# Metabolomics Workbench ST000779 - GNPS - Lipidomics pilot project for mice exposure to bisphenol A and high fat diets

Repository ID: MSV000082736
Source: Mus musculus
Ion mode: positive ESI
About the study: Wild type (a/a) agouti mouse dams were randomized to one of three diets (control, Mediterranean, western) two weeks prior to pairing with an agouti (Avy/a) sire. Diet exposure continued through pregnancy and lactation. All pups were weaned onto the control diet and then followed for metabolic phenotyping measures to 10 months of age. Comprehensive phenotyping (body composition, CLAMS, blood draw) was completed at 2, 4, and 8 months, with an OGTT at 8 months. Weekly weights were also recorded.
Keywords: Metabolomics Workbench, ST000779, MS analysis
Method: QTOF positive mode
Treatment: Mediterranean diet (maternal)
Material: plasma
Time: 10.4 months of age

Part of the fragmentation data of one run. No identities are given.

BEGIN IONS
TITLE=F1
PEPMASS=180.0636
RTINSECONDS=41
51.0282 5
53.0426 5
53.0461 7
79.0580 13
134.0592 14
162.0571 100
END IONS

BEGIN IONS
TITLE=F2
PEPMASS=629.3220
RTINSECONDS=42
195.0361 35
196.0397 8
215.1182 100
415.2132 6
437.1929 1
455.1646 5
610.2421 26
610.3660 1
612.1601 3
629.3217 56
END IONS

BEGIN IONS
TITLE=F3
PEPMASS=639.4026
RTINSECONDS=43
195.0369 2
215.1179 100
225.1965 79
281.1414 2
415.2117 13
437.1955 1
455.1696 2
595.1980 1
610.2383 14
612.1575 6
629.1691 2
629.1992 3
629.3207 76
629.5197 2
639.4013 18
END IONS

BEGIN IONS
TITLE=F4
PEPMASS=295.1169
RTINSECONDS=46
57.0771 3
101.1074 7
116.9688 9
133.0656 13
137.0600 4
138.0651 4
151.0776 5
151.1139 3
166.0553 4
194.1248 4
195.0356 27
196.0407 4
221.1128 4
222.1215 11
237.0839 51
241.1736 100
245.2259 3
277.2159 7
278.1833 8
281.1409 38
281.2446 6
295.1191 12
END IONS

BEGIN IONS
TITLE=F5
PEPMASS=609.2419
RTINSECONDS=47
116.9692 2
195.0363 100
281.1399 1
415.2127 18
437.1967 1
460.2693 1
502.2819 3
514.1855 2
514.3177 71
609.2428 21
END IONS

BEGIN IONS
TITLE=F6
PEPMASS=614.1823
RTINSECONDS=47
195.0369 21
415.2115 3
437.1925 1
496.1579 2
502.2883 1
514.2780 1
514.3168 17
555.1705 9
609.2421 8
614.1827 100
END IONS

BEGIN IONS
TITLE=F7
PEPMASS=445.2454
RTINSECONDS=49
59.0634 39
195.0360 4
209.1849 2
250.9946 4
269.0035 7
287.0125 3
303.2388 6
311.0169 6
311.2234 6
314.1260 3
331.2811 2
346.0222 2
353.0722 2
370.1839 4
370.2570 2
370.2953 97
394.1745 2
394.1982 3
394.2231 3
394.2955 82
394.3379 4
445.2475 100
END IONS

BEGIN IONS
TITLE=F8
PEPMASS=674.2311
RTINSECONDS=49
370.2960 2
394.2962 1
445.2477 4
555.1688 2
557.1634 5
614.1817 58
616.1774 100
656.1660 2
674.2294 23
END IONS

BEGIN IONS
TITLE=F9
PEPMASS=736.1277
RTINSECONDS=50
555.1694 3
557.1624 8
614.1802 56
616.1774 100
617.1833 5
618.1848 14
632.1248 1
656.1702 3
674.1387 5
674.2302 16
676.1158 2
676.2357 4
694.1240 6
736.1316 24
END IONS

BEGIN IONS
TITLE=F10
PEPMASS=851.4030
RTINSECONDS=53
437.1934 100
555.1680 1
614.1808 35
615.1838 2
616.1761 1
808.2111 30
851.3980 23
END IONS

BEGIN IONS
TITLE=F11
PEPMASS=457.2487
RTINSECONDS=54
59.0633 24
119.0859 2
133.1008 5
149.0211 2
159.1183 2
161.1327 21
195.0366 2
217.1940 2
249.0745 2
311.1137 2
314.9879 2
333.2790 2
361.2785 2
379.2114 4
379.3035 2
396.1122 1
396.2463 3
396.3119 100
396.9868 5
397.1311 2
415.1295 1
421.2969 1
END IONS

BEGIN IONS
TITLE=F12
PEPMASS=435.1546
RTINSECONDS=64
195.0352 3
263.1282 32
396.9818 1
397.2002 100
397.3129 4
435.1578 76
END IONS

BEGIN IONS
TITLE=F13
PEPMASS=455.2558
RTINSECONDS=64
59.0631 85
119.0868 1
195.0333 1
198.1264 1
261.1105 1
263.1309 7
375.0137 1
397.2028 29
397.3148 1
411.0213 1
419.9867 1
435.1182 1
435.1581 74
435.2188 1
435.2731 3
437.3417 1
455.2549 100
END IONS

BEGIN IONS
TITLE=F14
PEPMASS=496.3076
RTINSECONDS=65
83.0879 1
89.0603 1
100.1131 12
119.0851 2
135.0795 1
184.0724 17
185.0762 8
186.0779 6
261.1230 1
263.1282 47
283.1768 5
397.2014 46
435.1584 13
437.3518 1
455.1614 2
455.1787 2
455.2538 51
455.3143 2
478.3244 3
479.3573 1
479.3942 2
496.3121 100
END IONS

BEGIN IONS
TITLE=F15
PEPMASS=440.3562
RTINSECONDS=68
133.0865 1
198.1279 2
199.1135 2
200.1161 2
207.1008 6
208.1049 3
219.2098 1
237.2239 2
256.2633 2
263.1281 4
264.1310 10
274.2762 12
283.1733 2
283.1867 1
339.2480 3
398.2051 36
398.3279 100
423.3321 4
440.3612 6
END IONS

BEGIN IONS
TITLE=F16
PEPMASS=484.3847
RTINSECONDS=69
133.0893 2
184.0733 37
186.0779 1
207.1019 2
263.1268 4
264.1267 3
274.2768 6
283.1755 2
285.2450 2
327.2061 2
339.2523 2
397.1965 3
398.2033 18
398.3299 46
423.3302 3
440.3041 2
440.3510 9
450.2966 11
450.3488 1
467.3576 5
468.3097 100
484.3835 9
END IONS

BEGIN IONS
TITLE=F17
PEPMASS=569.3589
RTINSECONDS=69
184.0733 100
185.0764 15
509.2589 1
550.3292 3
551.3327 7
567.5494 1
END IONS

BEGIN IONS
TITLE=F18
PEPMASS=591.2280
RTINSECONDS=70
86.0985 1
146.9806 10
184.0720 6
185.0772 1
195.0359 31
385.2737 9
386.2783 7
407.2570 17
408.2584 10
487.2170 2
488.2326 1
507.2513 2
531.2495 80
532.2518 52
550.3460 1
551.3298 6
555.4340 1
566.3185 5
568.3372 13
569.3443 100
588.4501 2
589.4623 2
END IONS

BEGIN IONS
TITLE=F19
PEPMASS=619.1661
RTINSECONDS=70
184.0707 2
195.0360 7
320.1965 2
385.2754 3
386.2691 3
407.2542 4
408.2577 6
531.2499 19
532.2515 34
551.3321 2
558.1741 2
559.1668 5
559.2936 5
560.1667 11
566.3189 3
568.3418 4
569.3426 20
590.3200 35
591.1116 2
591.3242 100
591.4275 2
616.1771 6
END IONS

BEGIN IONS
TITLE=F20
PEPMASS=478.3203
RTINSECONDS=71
149.0221 4
192.8928 1
195.0352 13
205.0823 1
219.0518 1
268.9518 1
279.0927 3
279.1589 1
279.2303 2
285.1405 1
310.9999 1
319.1938 1
329.0060 3
337.2162 1
337.2734 2
353.0417 1
353.2882 1
371.0546 13
434.2596 5
449.2905 1
476.8118 2
478.3230 100
END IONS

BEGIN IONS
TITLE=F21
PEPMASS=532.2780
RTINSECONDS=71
104.1071 3
146.9816 3
184.0735 5
277.2186 2
311.2583 5
371.0498 2
434.2611 2
455.7874 1
457.2334 56
471.3223 2
471.3441 2
473.2122 8
478.3232 25
488.3607 4
494.3221 2
512.3359 45
514.6814 2
515.3611 5
516.3061 100
516.3550 2
516.3976 2
532.2790 49
END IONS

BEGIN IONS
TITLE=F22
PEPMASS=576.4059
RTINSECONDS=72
146.9822 4
361.2759 6
383.2564 11
483.2456 3
507.2487 53
542.3254 7
559.3804 2
566.3226 100
576.4106 5
END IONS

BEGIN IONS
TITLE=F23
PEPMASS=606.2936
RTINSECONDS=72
104.1068 2
146.9867 1
162.9547 2
240.1034 1
277.2224 2
361.2733 6
367.1823 1
383.2581 8
447.2588 1
483.2486 2
507.2501 50
518.3181 1
542.3229 10
547.2231 21
559.3703 3
564.5327 2
566.3220 92
571.4346 1
576.4139 10
606.2954 100
END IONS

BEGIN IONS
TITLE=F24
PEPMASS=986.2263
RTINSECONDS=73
557.1625 2
598.1674 4
616.1774 57
674.2300 8
734.2499 3
792.1970 100
986.2284 23
END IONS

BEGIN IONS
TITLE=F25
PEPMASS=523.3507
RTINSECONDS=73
60.0837 1
86.1023 1
124.9995 1
184.0729 51
185.0769 25
185.9084 1
186.0772 28
187.0793 8
258.1150 1
268.2652 1
329.3177 2
385.9822 1
459.2321 3
500.3085 2
505.3382 3
518.3242 30
518.4044 2
521.7018 1
523.3481 100
END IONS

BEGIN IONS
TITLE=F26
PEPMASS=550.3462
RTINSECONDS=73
163.0185 1
184.0733 34
185.0780 17
186.0785 24
187.0798 3
311.2670 2
329.3066 1
361.2746 3
367.2837 3
421.3513 1
487.3596 1
491.2193 1
491.2711 8
500.3193 2
505.3346 2
518.3281 17
523.2117 3
523.3494 100
550.3516 45
END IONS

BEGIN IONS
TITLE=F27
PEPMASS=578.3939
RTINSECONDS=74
184.0732 48
337.2761 1
491.2749 1
499.2213 14
502.3297 3
518.3228 1
520.3404 100
523.3477 5
550.3461 4
558.2958 53
578.3923 10
END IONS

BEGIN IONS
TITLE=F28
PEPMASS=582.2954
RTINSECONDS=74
86.0976 1
104.1068 1
162.9543 3
184.0736 22
343.1956 1
499.2193 3
502.3284 2
518.6949 1
520.3405 52
523.2212 21
523.3553 1
526.2612 1
550.3450 1
558.2955 11
578.3210 1
578.3922 3
580.4547 1
582.2958 100
END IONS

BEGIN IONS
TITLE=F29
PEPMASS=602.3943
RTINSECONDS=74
184.0733 27
520.3416 7
523.2215 8
526.3270 4
544.3400 100
558.2982 2
582.2957 28
602.3919 8
END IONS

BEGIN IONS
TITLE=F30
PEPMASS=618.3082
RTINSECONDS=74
104.1073 1
184.0732 26
319.1945 2
455.1883 2
473.1959 1
499.2108 1
500.1592 2
502.2577 3
520.3433 3
523.2288 3
526.3307 5
544.3409 100
558.1619 2
558.2880 8
559.1647 18
582.2930 12
602.3290 3
602.3948 6
618.3096 56
END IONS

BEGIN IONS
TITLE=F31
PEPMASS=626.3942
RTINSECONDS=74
104.1072 2
184.0732 10
319.1940 2
337.2049 2
473.1925 2
499.2193 2
500.1516 2
502.2604 3
520.3462 2
523.2322 2
526.3303 3
544.3377 33
550.3298 3
558.1638 2
558.2847 5
559.1694 18
566.3112 2
568.3387 56
582.3010 3
618.1831 100
618.3095 32
626.3889 5
END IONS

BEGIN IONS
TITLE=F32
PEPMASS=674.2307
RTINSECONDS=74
184.0734 2
544.3401 4
557.1618 3
559.1706 2
568.3389 18
614.1808 19
616.1776 100
618.1844 16
618.3109 4
626.3295 3
626.3978 1
674.2309 22
END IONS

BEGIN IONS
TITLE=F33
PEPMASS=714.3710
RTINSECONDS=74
184.0733 26
502.3269 3
520.3404 100
557.1617 5
568.3400 4
610.1475 1
614.1801 14
616.1782 71
618.1822 4
618.3104 1
654.1362 3
672.1409 4
674.2293 10
674.5104 1
714.3701 19
END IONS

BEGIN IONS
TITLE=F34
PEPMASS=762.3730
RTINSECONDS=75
184.0729 19
520.3381 8
526.3281 6
544.3411 100
550.3270 2
568.3397 30
616.1734 2
672.1440 1
714.3650 3
738.3715 13
762.3745 5
END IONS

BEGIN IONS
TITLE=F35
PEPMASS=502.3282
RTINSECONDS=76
171.1163 1
203.1799 4
269.2267 3
330.2801 2
361.2748 100
424.3435 5
443.2578 1
448.3429 27
484.2826 2
END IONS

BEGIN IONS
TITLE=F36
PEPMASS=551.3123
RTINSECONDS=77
104.1079 5
184.0739 8
185.0762 3
186.0773 4
240.0999 3
319.1954 2
337.2761 2
343.1952 3
361.2758 3
439.1899 1
455.1890 2
473.2022 2
479.1866 6
492.2783 3
502.2962 3
502.3293 7
526.3317 5
529.3394 7
547.3496 100
551.3176 6
END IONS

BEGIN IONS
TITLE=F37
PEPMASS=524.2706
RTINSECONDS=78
125.0000 2
166.0621 5
184.0732 100
186.0775 1
258.1118 2
337.2765 5
443.2584 3
481.2302 1
502.3304 14
520.3404 14
524.2760 5
END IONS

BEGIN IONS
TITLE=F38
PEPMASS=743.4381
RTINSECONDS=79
247.2056 2
291.2330 5
335.2630 1
535.3057 1
550.3289 2
559.1678 2
568.3405 16
617.1854 2
618.1832 15
661.4529 19
678.4804 100
741.0887 1
743.4342 99
END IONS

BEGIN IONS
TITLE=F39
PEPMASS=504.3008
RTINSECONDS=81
263.2368 3
306.2800 7
337.2752 100
361.2709 1
362.2835 1
363.2827 7
417.2380 2
434.2619 1
448.2857 1
460.2856 10
476.7776 2
478.2937 78
486.2921 1
504.3030 15
END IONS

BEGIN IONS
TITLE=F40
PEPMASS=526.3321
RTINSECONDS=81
104.1072 2
161.0215 2
171.1167 2
216.0676 2
306.2769 2
306.2895 2
311.2343 2
327.1999 2
337.2375 2
337.2747 75
354.2828 5
361.2746 3
363.2821 6
385.2757 40
445.2300 3
460.2852 8
467.2752 15
478.2942 87
486.2888 3
504.2991 26
508.2832 13
526.3361 100
END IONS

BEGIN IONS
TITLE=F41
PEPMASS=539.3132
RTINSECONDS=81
104.1084 7
184.0741 2
319.1959 4
327.2002 2
337.2730 21
363.2805 2
385.2757 25
423.2494 2
443.2607 2
455.1898 4
460.2868 3
467.2752 16
473.1969 4
478.2925 21
502.2629 3
502.3277 10
504.3022 7
504.3417 2
508.2721 3
508.2923 3
526.3309 100
526.4388 2
END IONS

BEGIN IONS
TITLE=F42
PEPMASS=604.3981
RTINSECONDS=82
104.1103 1
165.0914 1
177.1128 2
184.0739 3
185.0771 1
209.1171 1
221.1404 1
247.2072 6
291.2338 10
335.2638 2
447.2595 7
507.2466 8
531.2482 4
545.3427 3
546.3487 23
566.3224 9
573.4011 36
588.5690 1
590.3237 6
590.4270 100
604.3975 2
END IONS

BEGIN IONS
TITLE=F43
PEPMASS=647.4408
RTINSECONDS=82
104.1074 5
177.1115 2
247.2067 5
291.2345 8
335.2558 2
491.2852 3
573.4064 1
617.1800 3
617.4244 31
623.4421 5
634.1868 1
634.4546 100
647.4414 51
END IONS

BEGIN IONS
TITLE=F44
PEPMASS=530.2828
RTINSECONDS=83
57.0348 3
104.1049 22
104.1164 4
146.9829 10
389.2666 100
471.2394 37
473.2027 18
473.2180 28
479.1882 46
497.2035 28
520.3441 48
END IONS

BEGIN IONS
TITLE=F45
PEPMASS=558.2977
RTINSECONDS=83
104.1069 4
184.0728 21
185.0754 2
186.0767 1
247.2050 1
291.2323 2
319.1945 1
363.2892 1
403.2310 2
499.2216 17
502.2619 1
528.3391 5
529.3729 8
544.6241 1
546.3513 57
556.5361 1
558.2957 100
END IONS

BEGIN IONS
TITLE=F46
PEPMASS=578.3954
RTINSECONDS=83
104.1072 2
184.0727 13
499.2210 6
502.3286 6
520.3404 100
546.3489 7
546.3961 2
558.2966 24
578.3926 9
END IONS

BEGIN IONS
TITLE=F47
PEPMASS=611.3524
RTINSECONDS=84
184.0731 3
499.2239 2
502.3292 6
518.7054 1
520.3386 86
528.3205 1
558.2951 7
578.3889 5
595.2661 3
595.3811 100
609.4252 1
611.3546 91
END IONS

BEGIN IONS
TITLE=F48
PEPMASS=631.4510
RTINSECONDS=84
59.0613 1
502.3309 5
518.7124 1
520.3392 46
558.1779 4
558.2988 5
572.1894 1
578.3912 5
595.2701 1
595.3812 55
609.4263 1
611.2819 1
611.3527 100
611.4302 1
631.4532 19
END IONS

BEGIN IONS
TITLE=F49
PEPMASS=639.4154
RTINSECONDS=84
499.1490 1
502.3238 2
520.3419 21
523.1071 3
546.3512 1
558.1633 2
558.1814 3
558.3043 2
572.1452 2
572.1819 2
578.3866 2
579.1686 7
595.3809 30
603.1912 1
611.3492 62
611.4279 1
614.1769 3
631.1950 32
631.2312 2
631.2906 1
631.4526 17
639.4058 100
END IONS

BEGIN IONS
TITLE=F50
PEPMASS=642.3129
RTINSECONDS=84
343.1898 3
479.1915 1
499.1583 2
520.3390 10
523.1115 4
523.2156 1
526.2609 3
539.1887 1
558.1631 2
558.3203 1
572.1826 1
579.1763 5
582.2849 8
595.3824 13
611.3582 26
631.1989 17
631.4531 5
631.4780 1
639.2198 2
639.4059 100
642.3078 31
END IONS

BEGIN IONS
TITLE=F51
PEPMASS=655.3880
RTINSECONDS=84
343.1929 2
427.0064 1
445.0185 2
479.1893 1
502.3357 1
520.3414 2
523.2169 1
526.2540 1
539.1828 1
543.1951 1
582.2839 7
595.3809 5
599.2543 2
611.3574 9
614.1807 12
631.1456 1
631.1967 6
631.4608 2
639.4110 29
642.3070 17
642.4108 1
655.3813 100
END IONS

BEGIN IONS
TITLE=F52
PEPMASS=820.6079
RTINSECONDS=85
133.0854 1
177.1104 3
445.0225 2
520.3409 1
543.1899 1
582.2856 1
595.3834 1
599.2535 1
611.3542 3
614.1747 8
631.1914 2
635.3841 12
639.4107 10
642.3074 4
642.4147 1
653.3116 1
655.2204 2
655.2676 1
655.3100 2
655.3804 85
803.5749 2
820.6013 100
END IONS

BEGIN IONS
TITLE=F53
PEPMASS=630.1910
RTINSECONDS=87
184.0737 55
498.1481 1
552.3462 5
557.1611 4
568.5601 1
570.2637 2
570.3575 100
571.1780 2
572.3651 2
630.1925 57
END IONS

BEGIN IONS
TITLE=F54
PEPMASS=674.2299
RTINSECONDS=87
557.1641 6
570.3560 5
614.1818 19
616.1782 100
630.1945 10
674.2303 22
END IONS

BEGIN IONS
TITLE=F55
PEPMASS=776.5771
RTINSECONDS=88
177.1115 2
555.1697 1
557.1617 8
591.3583 11
614.1809 19
616.1786 98
617.1855 2
630.1982 1
674.2308 15
676.2323 1
759.5497 1
776.5750 100
END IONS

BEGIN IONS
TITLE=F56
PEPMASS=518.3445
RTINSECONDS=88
86.0985 3
146.9823 27
257.2491 2
313.2756 41
335.2558 2
395.2779 21
459.2504 100
516.6915 3
END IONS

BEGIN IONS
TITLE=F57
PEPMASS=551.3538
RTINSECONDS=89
184.0738 24
502.3277 2
520.3415 9
526.3317 8
544.3411 100
551.3568 56
END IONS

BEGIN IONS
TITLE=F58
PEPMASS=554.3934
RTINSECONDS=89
184.0738 48
478.3300 3
496.3412 100
520.3384 3
526.3305 3
544.3406 37
551.3560 48
554.3920 10
END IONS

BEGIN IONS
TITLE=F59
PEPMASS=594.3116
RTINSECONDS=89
104.1086 2
184.0739 51
419.1876 1
449.2014 1
475.2167 1
478.2650 3
478.3336 5
496.3401 100
520.3422 2
526.3301 3
534.2936 3
535.2733 4
544.3416 17
551.3575 32
554.3689 2
554.3955 5
594.3098 55
END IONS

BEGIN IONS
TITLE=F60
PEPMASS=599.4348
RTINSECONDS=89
104.1084 5
180.9615 3
184.0741 19
198.9691 2
405.2010 3
449.1965 7
475.2131 2
478.2654 12
478.3279 4
494.7735 3
496.3431 90
496.3818 4
518.3274 3
534.2918 9
535.2693 11
544.3418 14
551.3536 27
554.3710 2
554.3972 10
594.3124 100
594.4531 2
599.4399 24
END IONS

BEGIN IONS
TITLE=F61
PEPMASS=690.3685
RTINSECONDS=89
184.0740 32
449.1973 1
478.2606 1
478.3286 3
496.3418 100
504.3124 1
505.3135 1
534.2796 2
535.2732 2
544.3367 4
551.3587 6
554.4029 2
594.3120 19
599.3015 1
599.3526 1
599.4454 6
630.1937 8
632.1769 1
690.3723 14
END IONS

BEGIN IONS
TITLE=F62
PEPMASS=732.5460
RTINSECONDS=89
89.0613 1
133.0861 1
177.1120 3
184.0735 5
221.1373 1
265.1644 1
353.2162 1
478.3283 1
496.3408 23
503.3087 1
547.3340 14
594.3096 2
599.4407 1
614.1844 8
616.1781 1
630.1906 4
672.2318 1
690.3726 3
690.5261 4
715.5217 2
730.2340 1
732.5486 100
END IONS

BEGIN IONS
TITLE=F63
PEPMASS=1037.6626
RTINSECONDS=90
177.1122 1
459.2487 2
483.2489 2
496.3416 5
518.3259 9
542.3220 9
547.3323 14
614.1830 9
690.3663 1
690.5332 1
715.5171 2
730.2369 1
732.5494 100
1037.6597 100
END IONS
